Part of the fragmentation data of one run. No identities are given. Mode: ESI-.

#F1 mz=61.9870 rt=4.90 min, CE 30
61.9870 | 100

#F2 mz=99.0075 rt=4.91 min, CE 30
71.0125 | 100 / 99.0076 | 10

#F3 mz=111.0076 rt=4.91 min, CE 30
55.0176 | 28 / 83.0126 | 100 / 111.0077 | 17

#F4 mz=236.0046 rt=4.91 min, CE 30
61.9870 | 100 / 142.9976 | 11

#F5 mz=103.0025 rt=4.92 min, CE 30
59.0125 | 100 / 103.0024 | 5

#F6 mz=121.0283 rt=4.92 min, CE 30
52.9845 | 2 / 59.8754 | 3 / 70.8077 | 2 / 95.2781 | 3
113.1973 | 3 / 121.0284 | 100

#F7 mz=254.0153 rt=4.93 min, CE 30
61.9870 | 100

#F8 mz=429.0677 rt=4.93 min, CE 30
71.0125 | 12 / 115.0025 | 12 / 121.0284 | 100 / 237.0402 | 10

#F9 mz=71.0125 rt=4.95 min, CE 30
53.0019 | 10 / 68.9969 | 4 / 71.0125 | 100

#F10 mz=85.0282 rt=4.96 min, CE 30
55.0176 | 100 / 57.0333 | 30 / 85.0283 | 21

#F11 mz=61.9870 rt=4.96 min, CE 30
61.9870 | 100

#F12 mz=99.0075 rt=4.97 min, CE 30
71.0125 | 100 / 99.0077 | 12

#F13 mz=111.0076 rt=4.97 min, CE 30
55.0176 | 30 / 83.0126 | 100 / 111.0074 | 17

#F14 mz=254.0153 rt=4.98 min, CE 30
61.9870 | 100

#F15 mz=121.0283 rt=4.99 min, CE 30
77.7871 | 3 / 79.5848 | 3 / 91.7608 | 3 / 121.0283 | 100

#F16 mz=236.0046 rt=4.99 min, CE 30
61.9870 | 100 / 142.9976 | 11

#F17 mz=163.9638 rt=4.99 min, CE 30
57.9744 | 92 / 59.9702 | 100 / 163.9628 | 20

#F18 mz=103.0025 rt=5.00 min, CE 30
59.0125 | 100 / 103.0029 | 7

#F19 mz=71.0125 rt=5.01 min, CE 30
53.0019 | 11 / 68.9969 | 4 / 71.0125 | 100

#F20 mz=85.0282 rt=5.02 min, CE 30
54.8181 | 13 / 55.0177 | 100 / 57.0332 | 61 / 79.3708 | 14
85.0285 | 37

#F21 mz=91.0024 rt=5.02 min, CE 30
58.7732 | 87 / 60.4720 | 85 / 61.7963 | 100 / 64.6360 | 94
66.0269 | 91 / 74.3194 | 97 / 78.3243 | 84 / 88.9872 | 91

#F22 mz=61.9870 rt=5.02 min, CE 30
61.9870 | 100

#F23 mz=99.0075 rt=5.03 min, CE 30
71.0125 | 100 / 99.0075 | 12

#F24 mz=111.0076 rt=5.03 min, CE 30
55.0176 | 25 / 83.0126 | 100 / 111.0076 | 18

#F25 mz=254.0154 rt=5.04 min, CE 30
61.9870 | 100

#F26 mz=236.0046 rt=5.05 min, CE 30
61.9870 | 100 / 142.9977 | 11

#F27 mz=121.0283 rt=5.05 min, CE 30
51.6201 | 2 / 91.8212 | 3 / 121.0284 | 100

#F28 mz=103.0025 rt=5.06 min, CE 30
59.0125 | 100 / 103.0025 | 4

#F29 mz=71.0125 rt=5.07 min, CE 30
53.0019 | 10 / 68.9969 | 4 / 71.0125 | 100

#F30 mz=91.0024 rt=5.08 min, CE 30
54.2590 | 92 / 72.7296 | 100 / 74.7242 | 83

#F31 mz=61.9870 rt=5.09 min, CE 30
61.9870 | 100

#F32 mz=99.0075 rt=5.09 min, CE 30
71.0125 | 100 / 99.0074 | 8

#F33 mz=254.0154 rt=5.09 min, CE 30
61.9870 | 100

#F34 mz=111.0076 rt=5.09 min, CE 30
55.0176 | 27 / 83.0126 | 100 / 111.0077 | 19

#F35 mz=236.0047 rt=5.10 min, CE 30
61.9870 | 100 / 142.9976 | 11

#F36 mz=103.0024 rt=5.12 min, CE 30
59.0125 | 100 / 103.0026 | 4

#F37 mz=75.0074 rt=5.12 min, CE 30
66.5612 | 14 / 75.0076 | 100

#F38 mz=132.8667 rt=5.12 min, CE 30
71.0123 | 1 / 72.9916 | 1 / 75.0072 | 1 / 115.0022 | 1
132.8667 | 100

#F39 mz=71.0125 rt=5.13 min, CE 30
53.0019 | 11 / 68.9969 | 4 / 71.0125 | 100

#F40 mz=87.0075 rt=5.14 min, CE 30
51.2626 | 3 / 59.0128 | 4 / 60.6066 | 4 / 74.7654 | 3
78.0059 | 3 / 87.0075 | 100

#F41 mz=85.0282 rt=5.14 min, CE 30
55.0177 | 100 / 55.2722 | 21 / 57.0333 | 68 / 66.3783 | 20
69.3703 | 17 / 85.0279 | 30

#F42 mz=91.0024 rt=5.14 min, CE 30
70.9511 | 82 / 77.0988 | 100

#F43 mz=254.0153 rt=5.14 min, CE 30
61.9870 | 100

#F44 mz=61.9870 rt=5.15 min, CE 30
61.9870 | 100

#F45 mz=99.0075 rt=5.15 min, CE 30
71.0125 | 100 / 99.0075 | 8

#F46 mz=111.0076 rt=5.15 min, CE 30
55.0176 | 26 / 83.0126 | 100 / 111.0078 | 18

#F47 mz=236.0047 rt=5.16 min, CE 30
61.9870 | 100 / 142.9976 | 10

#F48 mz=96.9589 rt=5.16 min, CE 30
78.9578 | 1 / 79.9561 | 5 / 96.9589 | 100

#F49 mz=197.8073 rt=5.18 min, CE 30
160.8413 | 37 / 162.8383 | 100 / 197.8075 | 95

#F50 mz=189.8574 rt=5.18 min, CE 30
61.9870 | 15 / 143.8642 | 100 / 161.8749 | 48 / 189.8575 | 14

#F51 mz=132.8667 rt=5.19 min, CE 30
72.9918 | 1 / 82.0269 | 1 / 115.0022 | 1 / 132.8668 | 100

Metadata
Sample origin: Arabidopsis thaliana
Instrument: Thermo Q Exactive HF hybrid Orbitrap
Method: HILIC amide, negative mode
Material: plant tissue
Project: Arabidopsis Nit1 knockout metabolomics
Accession: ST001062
